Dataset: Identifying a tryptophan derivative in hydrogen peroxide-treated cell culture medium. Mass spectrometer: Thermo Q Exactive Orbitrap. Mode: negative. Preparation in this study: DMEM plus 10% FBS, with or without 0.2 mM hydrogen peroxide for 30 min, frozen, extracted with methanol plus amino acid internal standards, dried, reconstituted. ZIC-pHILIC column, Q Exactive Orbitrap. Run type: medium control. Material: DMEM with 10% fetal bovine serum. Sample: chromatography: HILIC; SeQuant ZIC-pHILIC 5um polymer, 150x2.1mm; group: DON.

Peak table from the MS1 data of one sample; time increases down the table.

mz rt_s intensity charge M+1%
121.0508 652 5.2e4 - -
120.0556 652 4.7e4 - -
152.8827 652 4.1e4 - -
78.7556 652 4.0e4 - -
138.0186 652 3.4e4 - -
172.0620 652 3.2e4 - -
131.0451 652 3.0e4 - -
185.1175 652 2.5e4 - -
126.0549 652 2.4e4 - -
134.8936 653 2.5e5 - -
255.2328 653 1.5e5 - -
195.8102 653 1.5e5 - -
95.9791 653 1.4e5 - -
272.0543 653 6.6e4 - -
91.0389 653 6.4e4 - -
129.0910 653 6.3e4 - -
117.0546 653 4.2e4 - -
147.0663 653 4.2e4 - -
177.0773 653 3.8e4 - -
291.7745 653 3.6e4 - -
130.0399 653 3.5e4 - -
214.7826 653 3.5e4 - -
127.0753 653 2.9e4 - -
202.0725 653 2.6e4 - -
91.0290 655 7.0e4 - -
121.0524 655 6.4e4 - -
281.2486 655 3.5e4 - -
345.0829 655 3.1e4 - -
190.0383 655 2.8e4 - -
376.1018 657 1.9e5 1 12
101.0597 657 1.0e5 - -
127.0390 657 7.6e4 - -
157.0861 657 7.4e4 - -
221.0314 657 5.8e4 - -
212.0206 657 5.8e4 - -
116.9714 657 4.7e4 - -
199.1697 657 4.0e4 - -
174.0981 657 2.7e4 - -
287.9291 657 2.5e4 - -
223.0284 657 2.4e4 - -
164.9797 658 2.4e5 1 8
143.1068 658 1.3e5 - -
115.0754 658 1.2e5 - -
73.0283 658 1.1e5 - -
121.0041 658 6.8e4 - -
283.2643 658 5.9e4 - -
155.0704 658 4.9e4 - -
171.1018 658 4.0e4 - -
89.0079 658 3.9e4 - -
100.0393 658 3.5e4 - -
110.0713 658 3.3e4 - -
263.0176 658 3.2e4 - -
130.6218 658 3.1e4 - -
68.0130 658 3.1e4 - -
120.0688 658 2.6e4 - -
289.9261 658 2.5e4 - -
298.9375 658 2.4e4 - -
239.0810 660 8.6e4 - -
84.9501 660 7.6e4 - -
93.0177 660 4.0e4 - -
142.9952 660 4.0e4 - -
192.0870 660 3.3e4 - -
97.0284 660 3.1e4 - -
296.9402 660 2.4e4 - -
165.0562 661 2.3e5 - -
82.9530 661 2.1e5 - -
293.0102 661 1.9e5 - -
176.0433 661 1.3e5 - -
153.0160 661 1.2e5 - -
164.9810 661 1.1e5 - -
185.0546 661 1.1e5 - -
141.0034 661 1.1e5 - -
91.0389 661 8.0e4 - -
295.0071 661 7.4e4 - -
137.0346 661 6.5e4 - -
155.0583 661 5.5e4 - -
237.0742 661 4.5e4 - -
261.0591 661 4.1e4 - -
114.0549 661 3.3e4 - -
340.1248 661 3.3e4 - -
245.0275 661 3.1e4 - -
277.0329 661 3.0e4 - -
203.0167 661 2.4e4 - -
141.0159 662 2.5e5 - -
116.0706 662 2.4e5 - -
162.0692 662 1.8e5 - -
149.0445 662 1.6e5 - -
416.1414 662 1.3e5 - -
267.0852 662 1.0e5 - -
95.0127 662 9.4e4 - -
381.1018 662 8.6e4 1 22
201.0374 662 8.0e4 - -
125.0233 662 5.8e4 - -
156.9810 662 4.8e4 - -
83.0127 662 4.2e4 - -
321.0804 662 3.7e4 - -
118.0791 662 3.6e4 - -
239.0226 662 3.2e4 - -
222.0979 662 2.6e4 - -
107.0240 662 2.4e4 - -
